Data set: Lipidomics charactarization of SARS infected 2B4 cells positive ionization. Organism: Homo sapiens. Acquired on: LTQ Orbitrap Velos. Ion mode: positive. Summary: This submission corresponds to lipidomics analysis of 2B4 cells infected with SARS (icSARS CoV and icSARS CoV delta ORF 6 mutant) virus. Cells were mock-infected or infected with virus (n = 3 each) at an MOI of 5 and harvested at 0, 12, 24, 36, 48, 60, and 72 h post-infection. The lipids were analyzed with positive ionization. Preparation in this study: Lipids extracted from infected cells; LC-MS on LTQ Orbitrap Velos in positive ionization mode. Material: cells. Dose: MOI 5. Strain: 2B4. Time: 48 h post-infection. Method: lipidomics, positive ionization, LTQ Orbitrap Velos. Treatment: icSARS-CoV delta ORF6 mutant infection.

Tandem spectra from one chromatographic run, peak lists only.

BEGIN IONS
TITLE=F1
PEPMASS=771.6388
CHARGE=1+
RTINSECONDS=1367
184.062 10
194.929 6
339.237 3
353.237 3
407.203 3
408.254 7
433.285 8
459.225 15
586.574 7
599.616 5
630.571 7
666.510 3
673.612 16
674.528 7
710.692 3
711.636 6
712.516 4
715.322 6
725.467 3
727.574 4
728.468 6
729.574 5
735.427 6
736.581 7
741.326 4
753.502 55
754.560 100
755.621 3
END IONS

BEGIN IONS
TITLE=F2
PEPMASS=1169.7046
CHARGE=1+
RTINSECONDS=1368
518.589 7
522.433 1
536.492 24
554.427 3
616.343 2
666.177 1
698.564 53
699.224 4
716.646 7
769.423 1
858.616 1
860.718 22
871.519 1
878.672 5
897.657 2
952.800 1
989.823 3
1023.627 2
1035.706 1
1066.364 2
1082.560 4
1113.671 2
1123.702 2
1134.620 3
1151.721 100
1152.870 4
1160.279 1
1169.699 12
END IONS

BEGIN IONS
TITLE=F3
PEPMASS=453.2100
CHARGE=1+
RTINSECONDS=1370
100.075 4
145.132 2
210.183 2
283.121 1
308.291 3
315.227 3
316.229 1
327.075 25
345.236 2
351.203 2
352.206 6
353.200 12
369.122 100
381.214 1
382.216 4
383.210 7
397.303 2
411.168 42
415.314 22
416.317 13
417.318 2
423.279 2
435.279 2
END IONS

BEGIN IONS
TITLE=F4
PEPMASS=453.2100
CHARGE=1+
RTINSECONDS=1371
352.204 2
353.202 4
369.142 3
381.273 1
382.235 3
383.214 7
397.269 4
411.169 100
412.165 4
415.328 12
416.313 7
417.320 3
423.276 1
434.283 3
435.345 9
436.371 2
END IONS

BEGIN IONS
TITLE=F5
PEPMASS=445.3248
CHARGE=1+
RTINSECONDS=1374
244.167 1
288.262 2
333.107 2
345.239 100
346.261 6
389.233 11
399.359 1
415.332 12
427.333 19
428.376 2
429.102 6
END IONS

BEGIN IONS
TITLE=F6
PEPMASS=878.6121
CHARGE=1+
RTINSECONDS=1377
183.983 4
283.051 9
287.001 3
477.179 2
518.451 2
536.517 25
537.215 2
554.573 5
594.426 5
597.615 5
618.586 5
619.600 36
637.485 2
640.485 5
679.583 2
693.632 5
698.609 2
789.863 2
791.552 4
792.485 2
819.628 3
822.660 4
824.631 2
835.584 2
843.535 3
860.631 100
861.551 11
862.926 4
END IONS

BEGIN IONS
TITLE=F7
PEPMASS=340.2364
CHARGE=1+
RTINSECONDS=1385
149.110 1
164.089 8
177.073 16
265.219 2
283.177 3
284.160 100
312.329 1
322.239 2
325.152 4
END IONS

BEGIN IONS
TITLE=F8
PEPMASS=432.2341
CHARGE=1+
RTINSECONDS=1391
171.070 14
172.076 11
273.261 3
281.109 3
289.255 2
312.290 3
315.285 3
316.274 2
317.200 4
320.882 12
322.938 8
341.166 2
342.006 22
343.001 47
343.996 100
345.026 10
361.216 11
362.112 7
375.257 7
376.276 12
385.277 8
386.332 7
397.378 2
413.345 5
414.266 27
415.228 52
416.114 3
423.128 2
END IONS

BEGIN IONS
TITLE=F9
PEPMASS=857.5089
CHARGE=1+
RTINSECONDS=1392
95.085 3
109.100 2
121.100 2
145.099 2
157.100 2
159.115 2
171.116 2
173.132 2
184.072 100
185.075 5
185.131 2
187.145 2
199.147 3
207.995 2
241.194 2
243.209 3
257.226 3
259.167 10
267.209 13
283.017 16
285.218 14
313.271 32
341.244 24
359.256 3
575.499 2
597.483 11
769.465 6
770.469 5
END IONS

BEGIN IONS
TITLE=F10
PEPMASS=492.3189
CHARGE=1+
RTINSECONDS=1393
109.101 2
126.021 5
133.065 1
149.091 1
184.073 1
209.202 1
210.184 100
211.187 41
216.204 1
227.210 23
228.213 12
228.240 1
270.276 2
320.329 1
324.104 2
362.156 2
379.164 1
380.166 4
389.258 1
403.979 1
418.220 1
421.993 1
436.230 4
454.291 4
474.424 2
475.431 5
END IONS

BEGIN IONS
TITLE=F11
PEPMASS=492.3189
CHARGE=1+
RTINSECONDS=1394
209.143 3
210.137 74
211.119 27
227.157 28
228.173 10
338.383 1
342.313 1
380.221 2
390.324 1
403.112 1
403.969 2
418.450 1
419.254 2
421.265 1
422.216 1
432.352 2
435.215 6
436.261 31
446.341 2
447.385 1
454.289 6
456.402 4
457.343 5
473.527 4
474.451 54
475.363 100
476.424 2
483.480 7
END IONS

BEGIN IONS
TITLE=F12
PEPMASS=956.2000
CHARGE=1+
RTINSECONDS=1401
287.001 2
339.995 4
340.961 2
342.044 7
470.180 2
554.233 2
580.240 71
581.214 30
582.186 100
583.335 2
598.186 11
600.172 15
655.473 2
695.602 6
696.596 7
769.545 2
793.042 3
820.576 2
822.564 2
842.651 3
878.675 2
879.871 4
900.629 2
920.729 2
935.268 3
937.918 8
939.031 25
947.276 2
END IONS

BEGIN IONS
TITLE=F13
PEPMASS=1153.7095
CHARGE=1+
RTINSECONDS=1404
520.520 25
521.576 10
537.571 10
538.853 11
587.219 11
673.651 9
681.272 9
682.596 60
695.211 14
700.626 10
767.387 10
844.732 40
846.686 28
862.711 31
888.489 24
976.692 11
1029.755 8
1053.571 12
1081.029 14
1093.463 11
1098.693 15
1100.329 12
1116.979 11
1118.474 29
1127.768 9
1135.708 100
1136.643 16
1153.708 60
END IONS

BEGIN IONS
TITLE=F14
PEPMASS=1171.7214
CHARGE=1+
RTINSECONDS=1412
292.090 4
341.228 2
342.371 4
353.216 3
354.313 4
399.244 4
454.195 3
537.886 2
538.602 21
556.614 98
716.992 3
718.598 48
782.701 3
864.679 3
880.713 13
901.662 5
1048.930 6
1084.708 3
1090.558 3
1092.200 3
1096.639 4
1103.107 4
1111.023 4
1125.353 5
1137.087 6
1145.201 2
1153.923 100
1154.932 46
END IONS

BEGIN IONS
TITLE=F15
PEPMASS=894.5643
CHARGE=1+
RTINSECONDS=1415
283.029 3
309.320 1
505.324 3
506.273 2
508.257 2
510.297 2
527.337 2
543.207 4
597.298 7
599.440 2
633.667 2
634.515 17
635.449 2
652.399 2
653.279 35
691.394 8
709.312 100
710.411 1
747.386 20
748.227 2
765.341 84
766.031 2
803.444 9
820.908 2
821.588 9
859.510 8
876.625 8
877.582 3
END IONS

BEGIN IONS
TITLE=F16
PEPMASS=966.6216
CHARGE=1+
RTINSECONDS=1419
564.221 1
592.251 2
599.460 2
671.484 3
699.512 2
781.409 1
819.497 27
836.330 1
837.485 100
838.349 1
875.549 40
893.493 79
894.138 4
931.582 21
948.564 3
949.570 13
END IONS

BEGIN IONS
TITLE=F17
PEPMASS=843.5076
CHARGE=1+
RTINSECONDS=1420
91.054 2
93.069 3
95.085 4
107.084 2
109.100 2
119.085 2
120.965 55
121.100 3
131.085 2
133.100 2
135.115 3
149.131 2
176.991 4
184.072 46
185.076 2
195.001 12
265.250 2
283.017 7
339.286 100
361.268 11
385.270 64
407.252 89
425.262 6
441.233 4
459.244 42
487.217 12
505.228 100
561.487 2
END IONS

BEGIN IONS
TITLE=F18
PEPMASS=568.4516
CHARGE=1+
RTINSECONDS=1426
139.015 1
149.079 2
151.095 2
167.096 2
195.068 23
253.125 1
281.141 37
327.196 1
332.273 1
357.310 1
358.228 13
512.300 3
520.443 3
524.433 2
550.556 7
551.465 78
552.078 3
568.457 100
END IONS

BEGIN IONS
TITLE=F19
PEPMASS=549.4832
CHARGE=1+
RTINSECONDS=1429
121.033 2
123.049 3
135.056 4
137.062 3
149.067 2
151.117 2
163.084 1
165.106 1
177.084 1
211.132 6
219.159 4
221.158 2
237.170 20
239.177 14
247.199 2
265.206 12
293.198 4
321.245 3
414.757 3
460.948 2
475.454 6
493.366 2
531.441 2
532.414 2
540.921 86
549.491 100
END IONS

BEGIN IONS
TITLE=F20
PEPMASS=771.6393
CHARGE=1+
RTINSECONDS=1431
173.183 17
183.997 27
228.160 13
244.152 40
333.293 9
339.283 13
361.315 8
390.297 8
407.273 8
431.326 17
432.299 10
433.371 25
458.341 8
459.266 44
461.328 46
493.272 8
505.416 8
599.551 36
630.698 24
637.438 11
673.596 15
693.561 8
709.553 8
712.607 9
735.537 16
736.600 9
753.572 100
754.664 65
END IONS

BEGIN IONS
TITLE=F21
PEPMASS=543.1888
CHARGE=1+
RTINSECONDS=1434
169.113 7
215.136 2
270.268 4
283.200 6
284.223 2
288.354 3
311.348 2
339.952 5
431.143 2
469.396 3
471.670 2
481.373 4
482.324 4
485.323 2
486.335 10
487.361 14
496.348 3
497.312 2
498.440 2
507.372 5
508.401 4
512.768 1
513.445 2
524.535 16
526.016 100
526.690 3
534.253 3
534.993 3
END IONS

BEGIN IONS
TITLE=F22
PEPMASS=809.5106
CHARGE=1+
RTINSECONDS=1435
173.043 3
184.011 7
231.156 3
298.699 3
435.483 3
456.349 2
472.965 2
538.437 2
549.497 32
553.454 2
603.547 2
623.568 10
624.521 100
625.496 3
626.595 2
655.588 5
703.958 2
711.709 3
712.666 2
749.493 37
750.641 3
765.575 2
767.611 2
773.528 5
774.448 2
790.880 4
791.579 27
792.499 27
END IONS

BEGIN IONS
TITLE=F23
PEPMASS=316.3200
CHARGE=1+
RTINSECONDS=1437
106.061 7
270.293 12
296.277 9
297.275 57
298.291 100
299.164 2
END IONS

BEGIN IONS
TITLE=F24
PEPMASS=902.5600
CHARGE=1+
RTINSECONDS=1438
184.072 100
222.226 25
247.973 21
284.281 20
285.187 23
310.854 19
345.042 24
356.972 21
408.753 21
470.929 22
563.687 25
617.025 20
623.208 20
686.454 19
740.553 30
870.095 25
END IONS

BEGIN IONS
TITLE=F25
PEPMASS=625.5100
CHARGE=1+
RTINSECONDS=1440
129.008 7
140.992 8
143.030 7
145.136 7
159.064 7
169.049 8
171.045 9
173.076 9
199.092 8
201.112 9
237.084 7
239.140 12
240.157 9
281.109 31
282.102 10
293.170 8
313.242 45
314.234 57
315.241 19
337.176 100
338.171 43
339.256 52
341.293 30
367.278 8
368.246 16
369.230 10
607.438 9
625.507 88
END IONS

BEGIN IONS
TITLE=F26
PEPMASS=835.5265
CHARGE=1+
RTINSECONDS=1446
105.070 2
184.072 100
185.076 11
207.995 6
218.847 2
221.115 10
247.171 2
266.874 2
286.747 2
298.962 2
409.218 3
452.465 3
474.670 3
526.098 2
553.089 2
585.589 2
609.634 2
650.528 3
748.485 6
END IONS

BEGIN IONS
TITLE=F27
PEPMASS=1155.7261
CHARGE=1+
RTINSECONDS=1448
518.240 12
522.558 12
540.633 91
647.587 9
702.714 28
738.328 8
771.549 10
854.445 9
864.741 43
887.483 8
943.728 10
997.803 10
1028.631 9
1037.559 8
1039.735 13
1052.534 19
1064.576 15
1075.007 7
1081.874 10
1082.714 7
1086.452 9
1099.594 10
1106.904 9
1110.749 8
1119.729 14
1137.693 44
1138.634 100
1147.712 9
END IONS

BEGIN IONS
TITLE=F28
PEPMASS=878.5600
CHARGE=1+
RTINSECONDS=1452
184.039 13
286.982 25
579.628 6
594.470 20
599.610 12
617.757 6
618.570 17
621.565 7
640.431 8
693.580 21
712.478 13
748.557 7
749.397 13
805.437 6
818.671 6
819.705 6
822.507 6
824.620 6
826.672 5
834.605 10
842.759 21
843.650 8
844.622 12
846.741 6
852.907 5
860.552 100
861.629 47
862.972 7
END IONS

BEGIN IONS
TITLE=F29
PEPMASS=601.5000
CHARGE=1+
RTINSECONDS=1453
171.045 1
187.089 1
203.107 3
204.106 3
241.176 1
269.175 6
270.180 9
271.179 4
288.194 1
312.270 1
313.244 67
314.234 100
315.211 46
315.841 2
343.205 2
344.241 3
345.249 2
367.255 1
368.242 2
369.267 1
545.215 1
583.327 3
592.807 1
601.501 6
END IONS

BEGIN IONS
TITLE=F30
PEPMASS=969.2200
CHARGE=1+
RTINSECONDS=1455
339.955 7
340.962 2
566.182 1
567.253 1
594.212 40
595.193 100
595.868 4
612.165 5
613.158 14
952.138 12
END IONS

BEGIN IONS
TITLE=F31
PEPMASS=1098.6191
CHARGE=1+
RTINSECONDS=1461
265.227 2
289.155 16
325.203 2
327.212 1
475.299 1
493.342 1
549.297 31
549.926 1
573.323 7
609.482 2
703.497 1
741.415 4
759.510 2
777.461 4
793.517 8
833.483 100
834.425 1
857.453 35
858.291 1
889.639 1
909.557 9
965.624 5
983.614 10
989.624 1
1080.803 3
1081.654 12
END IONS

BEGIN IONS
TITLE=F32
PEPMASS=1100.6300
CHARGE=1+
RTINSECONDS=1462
265.136 3
289.172 11
290.151 9
494.303 2
549.312 17
550.416 31
551.413 14
573.441 3
574.403 7
575.438 4
610.444 3
742.530 2
743.449 3
793.768 4
794.534 4
795.522 11
833.597 12
834.526 49
835.507 100
857.527 5
858.545 18
859.494 35
910.572 4
911.485 11
967.611 7
985.627 13
1082.937 8
1083.634 15
END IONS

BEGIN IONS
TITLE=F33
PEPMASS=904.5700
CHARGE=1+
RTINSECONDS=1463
184.035 11
286.947 61
287.976 10
599.659 11
622.567 5
626.533 5
640.667 10
643.633 6
644.581 20
646.592 7
648.372 7
668.526 6
686.430 9
687.532 6
719.768 7
720.746 6
763.609 9
817.568 6
844.494 5
845.604 7
850.576 9
858.351 10
868.698 24
869.789 14
874.454 7
875.648 17
886.541 100
887.629 48
END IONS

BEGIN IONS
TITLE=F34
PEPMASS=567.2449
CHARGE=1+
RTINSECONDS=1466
211.136 19
279.139 3
321.974 18
497.494 2
511.330 1
548.485 2
550.168 100
END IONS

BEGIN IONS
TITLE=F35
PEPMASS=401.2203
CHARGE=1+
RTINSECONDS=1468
219.035 2
289.098 2
345.146 100
365.286 2
383.301 9
END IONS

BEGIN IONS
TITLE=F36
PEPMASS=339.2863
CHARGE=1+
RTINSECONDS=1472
81.102 18
83.116 9
95.080 23
97.109 13
107.052 5
109.083 20
111.135 9
121.070 18
123.072 10
125.072 5
135.066 24
137.092 7
149.078 17
151.127 9
153.071 5
163.124 13
165.119 9
177.150 10
191.159 7
247.222 49
265.234 100
279.210 5
282.134 10
283.158 28
303.276 11
321.263 45
323.187 7
324.184 5
END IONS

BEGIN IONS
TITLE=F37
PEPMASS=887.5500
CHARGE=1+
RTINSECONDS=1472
92.129 4
145.919 4
157.098 4
184.072 100
206.211 5
283.964 4
330.012 5
360.400 4
467.820 5
498.152 4
733.310 5
END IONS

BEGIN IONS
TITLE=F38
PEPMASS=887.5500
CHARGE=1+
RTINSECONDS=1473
184.058 2
282.970 1
313.294 1
339.171 2
340.259 2
341.334 2
343.216 1
369.242 2
370.294 3
371.282 2
625.530 16
626.558 31
627.539 100
645.624 1
805.616 1
851.630 3
852.503 1
869.592 12
870.543 2
878.952 1
END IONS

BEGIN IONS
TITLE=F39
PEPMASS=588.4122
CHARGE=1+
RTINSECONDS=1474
132.077 100
299.273 2
304.293 1
313.213 8
314.253 6
320.213 2
328.286 1
341.194 5
342.318 4
392.298 7
396.310 2
425.407 3
440.356 2
441.320 2
447.363 1
454.337 1
475.329 2
476.425 1
532.404 4
542.287 2
544.423 2
552.451 2
553.476 6
560.602 1
570.447 16
571.377 28
579.338 1
579.970 2
END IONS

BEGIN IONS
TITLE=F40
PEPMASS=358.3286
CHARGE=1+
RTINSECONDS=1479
87.075 11
115.113 1
148.071 3
191.066 3
270.279 4
272.282 37
284.234 2
296.315 2
298.299 100
299.232 2
301.173 3
302.151 10
316.345 1
340.271 10
341.177 3
END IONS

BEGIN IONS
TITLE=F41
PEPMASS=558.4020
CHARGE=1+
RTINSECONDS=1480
102.127 100
270.277 19
277.218 4
296.903 3
311.272 4
330.792 3
351.203 7
387.178 5
433.283 4
455.956 4
522.307 4
END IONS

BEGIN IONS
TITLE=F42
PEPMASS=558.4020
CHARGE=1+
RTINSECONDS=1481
243.184 5
270.299 14
271.209 12
272.229 7
288.242 10
298.257 16
299.165 17
312.267 5
332.286 7
370.297 5
411.363 9
417.311 37
469.244 29
482.295 5
484.222 5
485.434 17
496.512 5
501.326 6
502.321 33
512.381 8
515.361 8
520.381 12
522.341 35
523.449 8
540.360 100
541.317 49
549.554 35
550.350 8
END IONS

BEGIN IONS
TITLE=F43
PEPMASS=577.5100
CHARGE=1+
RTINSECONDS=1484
135.022 12
137.056 10
149.055 10
151.089 9
165.170 8
237.176 21
238.169 12
239.179 58
240.238 10
247.213 21
263.243 10
264.222 12
265.189 100
266.185 11
267.211 9
313.235 15
314.239 20
315.238 15
319.190 10
320.322 18
321.243 41
340.334 8
341.340 11
503.494 29
521.376 23
559.434 47
560.375 23
569.030 10
END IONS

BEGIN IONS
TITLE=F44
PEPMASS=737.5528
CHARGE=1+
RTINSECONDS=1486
183.971 21
211.060 12
245.234 15
263.223 31
265.159 16
301.187 18
303.216 16
319.275 19
333.332 20
339.221 12
350.261 53
397.114 11
453.260 11
455.297 13
473.287 12
475.283 66
550.634 14
552.474 41
583.524 12
601.518 47
602.584 11
639.412 21
677.467 11
681.593 11
701.827 16
719.485 100
720.456 37
728.528 17
END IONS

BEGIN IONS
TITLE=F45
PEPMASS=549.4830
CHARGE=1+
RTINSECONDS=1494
121.147 2
123.022 2
135.075 4
137.013 3
149.096 2
163.156 1
209.134 1
211.150 4
219.160 7
221.202 2
237.179 18
239.187 12
265.194 7
293.199 3
313.248 15
321.334 2
327.145 1
341.257 13
460.945 6
462.091 2
475.421 4
479.478 2
493.446 3
513.438 5
531.437 8
532.404 3
540.970 18
549.480 100
END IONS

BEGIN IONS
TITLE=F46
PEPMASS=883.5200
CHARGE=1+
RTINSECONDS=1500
264.936 1
282.968 47
601.552 23
621.594 1
622.640 2
623.522 100
624.677 1
625.520 2
627.411 2
641.555 6
865.556 4
883.533 2
END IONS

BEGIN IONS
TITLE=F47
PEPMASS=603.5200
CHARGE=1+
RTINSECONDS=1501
145.045 5
161.081 5
163.077 10
164.081 5
175.078 6
189.106 7
239.169 13
240.179 10
263.176 6
265.222 17
271.199 8
272.203 9
289.215 9
290.214 11
313.232 6
314.271 6
319.250 8
321.263 5
328.234 6
345.271 31
346.273 51
347.276 15
465.783 6
528.507 10
529.501 8
546.558 5
585.490 5
603.519 100
END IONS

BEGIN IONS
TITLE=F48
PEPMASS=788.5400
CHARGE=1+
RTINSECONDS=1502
184.058 18
185.047 1
313.231 19
513.376 23
603.572 100
604.261 4
647.655 1
770.619 8
771.580 7
END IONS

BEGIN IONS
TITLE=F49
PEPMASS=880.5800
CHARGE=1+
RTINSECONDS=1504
183.993 5
282.982 18
392.308 3
579.474 2
599.582 8
600.561 3
601.631 4
620.582 4
621.518 100
622.572 5
624.807 2
625.650 4
639.497 3
681.652 2
695.702 5
739.547 4
793.626 5
821.698 3
824.562 3
826.827 2
834.670 3
836.558 4
844.713 6
845.612 5
852.587 4
862.558 48
863.586 17
864.868 2
END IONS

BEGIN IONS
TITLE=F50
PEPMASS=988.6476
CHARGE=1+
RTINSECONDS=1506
255.103 6
313.201 55
313.884 1
401.199 8
455.258 2
513.358 92
529.308 1
601.348 3
641.414 3
713.450 100
714.175 3
841.528 9
971.634 3
END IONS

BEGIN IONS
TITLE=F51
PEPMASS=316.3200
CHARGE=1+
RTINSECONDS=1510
106.125 2
260.140 2
270.236 4
296.273 8
297.267 46
298.277 100
END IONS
